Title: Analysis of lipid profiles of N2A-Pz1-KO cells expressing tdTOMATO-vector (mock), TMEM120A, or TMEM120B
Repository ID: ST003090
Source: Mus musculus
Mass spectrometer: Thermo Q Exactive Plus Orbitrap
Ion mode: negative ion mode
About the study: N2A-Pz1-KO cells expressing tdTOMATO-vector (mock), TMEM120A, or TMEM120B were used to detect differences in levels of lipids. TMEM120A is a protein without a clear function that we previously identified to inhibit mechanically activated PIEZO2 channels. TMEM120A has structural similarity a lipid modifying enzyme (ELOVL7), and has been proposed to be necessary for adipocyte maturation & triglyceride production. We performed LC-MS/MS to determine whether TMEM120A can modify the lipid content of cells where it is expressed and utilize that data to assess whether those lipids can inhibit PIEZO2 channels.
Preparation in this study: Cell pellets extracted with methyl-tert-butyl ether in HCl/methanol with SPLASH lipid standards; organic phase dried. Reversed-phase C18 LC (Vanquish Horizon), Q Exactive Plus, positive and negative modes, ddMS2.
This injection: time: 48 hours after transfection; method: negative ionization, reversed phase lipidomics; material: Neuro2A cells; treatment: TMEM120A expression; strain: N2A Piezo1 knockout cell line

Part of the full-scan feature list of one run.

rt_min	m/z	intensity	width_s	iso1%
10.72	568.398	4.6e6	12	33
10.73	642.435	5.3e5	12	-
10.76	422.350	4.8e5	10	26
10.76	650.401	4.1e5	12	35
10.78	415.306	3.4e6	11	28
10.78	307.228	7.7e5	10	21
10.78	358.245	7.5e5	13	-
10.78	299.259	4.9e5	10	21
10.79	253.217	3.7e7	13	18
10.79	335.220	1.5e6	13	19
10.79	315.235	7.8e5	12	20
10.79	464.314	4.7e5	11	23
10.79	417.223	4.1e5	14	-
10.80	465.304	1.3e6	11	29
10.81	450.352	1.4e6	11	-
10.82	359.242	1.6e6	13	20
10.84	449.348	5.4e6	11	-
10.85	466.330	2.5e6	12	25
10.85	532.340	1.8e6	11	30
10.93	203.033	4.8e5	67	-
10.95	223.020	4.3e5	43	-
10.98	241.217	5.0e6	11	16
10.98	409.236	6.0e5	11	26
10.99	475.364	1.0e6	13	31
11.00	433.257	9.2e5	10	-
11.01	327.233	1.2e7	11	23
11.02	432.261	5.0e5	10	-
11.04	385.236	1.7e6	12	26
11.04	408.261	1.5e6	11	-
11.04	303.233	4.2e7	10	21
11.04	409.257	3.1e6	11	20
11.04	385.257	2.2e6	12	21
11.04	341.250	1.2e6	12	-
11.05	279.233	6.1e7	11	20
11.05	384.261	1.2e6	12	-
11.05	362.239	5.5e5	12	9
11.09	361.236	2.4e6	12	-
11.09	375.221	5.6e5	13	-
11.11	443.239	5.8e5	13	24
11.16	291.233	4.7e5	10	26
11.17	610.409	5.8e5	11	42
11.18	267.233	2.8e6	14	21
11.19	782.521	4.5e5	12	43
11.25	411.252	5.1e5	10	25
11.26	329.248	8.5e6	14	24
11.26	435.273	5.1e5	10	-
11.30	305.023	5.6e5	54	-
11.30	636.425	4.0e5	12	38
11.36	481.332	4.2e5	5	38
11.36	257.239	6.1e6	4	-
11.36	283.264	2.5e6	14	19
11.38	360.261	2.2e6	14	-
11.38	513.479	8.1e5	10	-
11.38	491.359	4.6e5	12	39
11.38	301.238	4.2e5	11	-
11.38	430.264	4.1e5	7	-
11.40	420.242	7.2e5	13	-
11.40	501.242	6.9e5	13	26
11.40	353.210	5.3e5	9	-
11.40	220.027	4.2e5	7	-
11.41	219.027	1.0e6	9	-
11.41	616.462	5.6e5	10	27
11.42	255.233	5.1e8	10	18
11.42	511.473	1.2e7	9	36
11.42	317.250	1.0e7	12	18
11.42	361.257	4.6e6	14	-
11.42	351.221	3.2e6	12	-
11.42	316.254	2.4e6	12	19
11.42	218.031	1.4e6	10	-
11.42	839.496	7.8e5	9	-
11.43	337.236	1.9e7	12	19
11.43	315.254	2.6e6	10	-
11.43	217.035	6.4e5	9	-
11.43	263.034	5.5e5	8	-
11.43	291.209	4.1e5	7	-
11.44	534.356	3.6e6	13	30
11.44	418.325	1.1e6	9	-
11.45	615.458	1.4e6	11	-
11.45	262.038	6.9e5	9	-
11.45	616.360	4.5e5	13	-
11.46	419.239	2.9e6	12	-
11.46	533.455	2.6e6	10	38
11.46	613.541	8.5e5	8	53
11.46	255.364	7.7e5	10	-
11.47	417.322	3.5e6	11	-
11.47	362.261	8.7e5	13	-
11.47	697.462	6.4e5	11	-
11.47	361.264	5.2e5	13	-
11.48	352.224	6.2e5	9	-
11.50	203.033	8.3e5	12	-
11.50	365.236	5.8e5	13	-
11.55	293.249	9.2e5	13	24
11.55	411.273	7.2e5	12	23
11.55	559.471	1.1e6	7	35
11.55	641.474	4.8e5	8	52
11.56	288.292	4.6e6	11	22
11.56	306.252	4.3e6	11	10
11.56	537.488	3.2e6	7	37
11.56	415.354	7.2e5	11	28
11.58	587.504	5.5e5	9	46
11.58	527.257	4.3e5	17	38
11.59	305.248	1.8e7	12	-
11.59	387.251	9.4e5	12	-
11.59	560.372	4.9e5	8	35
11.60	281.248	2.8e8	11	20
11.60	563.504	5.7e6	9	41
11.60	341.270	8.6e5	11	-
11.60	317.225	6.9e5	9	30
11.60	443.338	6.0e5	13	-
11.60	219.029	4.5e5	2	-
11.61	363.251	1.3e7	13	-
11.61	343.266	6.6e6	13	22
11.61	377.236	2.9e6	12	20
11.61	269.248	9.4e5	4	-
11.61	355.264	6.5e5	10	27
11.62	585.486	1.9e6	9	45
11.62	297.280	6.5e5	13	28
11.62	391.252	4.4e5	13	-
11.62	667.489	8.1e5	10	42
11.63	445.255	1.7e6	15	-
11.63	342.269	1.5e6	12	-
11.63	834.305	4.8e5	18	44
11.64	364.255	2.9e6	13	-
11.64	388.276	1.1e6	14	-
11.64	699.615	6.9e5	7	-
11.67	477.379	5.1e6	12	30
11.67	203.033	7.1e5	5	-
11.68	387.273	5.6e6	15	-
11.68	386.277	2.9e6	14	22
11.69	608.393	9.3e5	14	-
11.69	446.258	4.5e5	15	-
11.70	331.264	6.2e6	10	26
11.70	413.267	4.1e5	10	36
11.81	794.521	1.5e6	11	48
11.81	269.249	5.5e6	11	19
11.82	319.264	4.4e5	10	-
11.90	706.901	6.0e5	7	68
11.93	412.292	4.2e5	11	-
11.94	307.264	1.5e7	12	22
11.94	369.282	4.0e5	12	-
11.95	389.267	1.0e6	12	26
11.95	413.289	9.0e5	11	-
11.98	820.536	5.3e5	12	-
11.99	1151.708	1.3e6	10	65
12.00	295.264	2.6e6	12	20
12.03	664.456	4.3e5	13	-
12.12	203.033	1.1e6	30	-
12.12	223.020	8.0e5	31	-
12.13	305.023	6.9e5	27	12
12.17	311.295	5.8e5	9	-
12.17	529.273	5.2e5	16	-
12.19	388.292	2.4e6	17	-
12.19	538.411	5.6e5	10	-
12.19	346.285	2.4e6	3	-
12.19	323.295	1.3e6	11	22
12.19	393.268	9.2e5	13	-
12.19	746.506	7.9e5	15	32
12.19	263.034	4.3e5	11	-
12.20	333.280	2.0e6	10	27
12.21	389.289	4.4e6	18	-
12.21	218.031	9.6e5	10	-
12.21	753.526	4.5e5	12	-
12.21	283.211	4.4e5	6	-
12.22	745.503	1.6e6	14	-
12.22	367.274	6.4e5	10	-
12.22	217.035	6.3e5	3	-
12.22	262.038	5.4e5	10	-
12.22	431.336	4.1e5	19	-
12.24	343.285	3.0e6	10	-
12.24	380.256	1.1e6	13	-
12.25	567.536	1.9e7	9	38
12.25	589.517	4.9e6	10	42
12.25	329.270	7.4e5	10	34
12.25	417.281	7.2e5	7	18
12.25	909.537	5.1e5	16	55
12.25	220.027	4.0e5	8	-
12.26	283.264	5.9e8	11	19
12.26	365.267	2.6e7	12	21
12.26	345.281	1.4e7	13	20
12.26	325.311	2.3e6	11	-
12.26	671.520	1.7e6	11	-
12.26	381.241	5.3e5	12	-
12.26	808.509	4.3e5	11	-
12.26	539.504	4.1e5	12	-
12.26	379.252	5.1e6	13	-
12.26	447.270	2.6e6	15	29
12.26	219.027	9.2e5	9	-
12.26	321.238	7.2e5	8	-
12.26	832.289	6.2e5	22	-
12.26	405.301	4.3e5	9	-
12.27	344.285	3.4e6	13	-
12.27	319.241	1.7e6	8	-
12.27	217.035	5.6e5	4	-
12.27	881.521	4.8e5	14	57
12.28	390.292	9.7e5	17	-
12.28	807.504	8.3e5	15	-
12.28	672.524	6.8e5	12	-
12.28	326.314	4.8e5	14	-
12.29	819.519	1.5e6	12	-
12.29	286.274	6.0e5	10	-
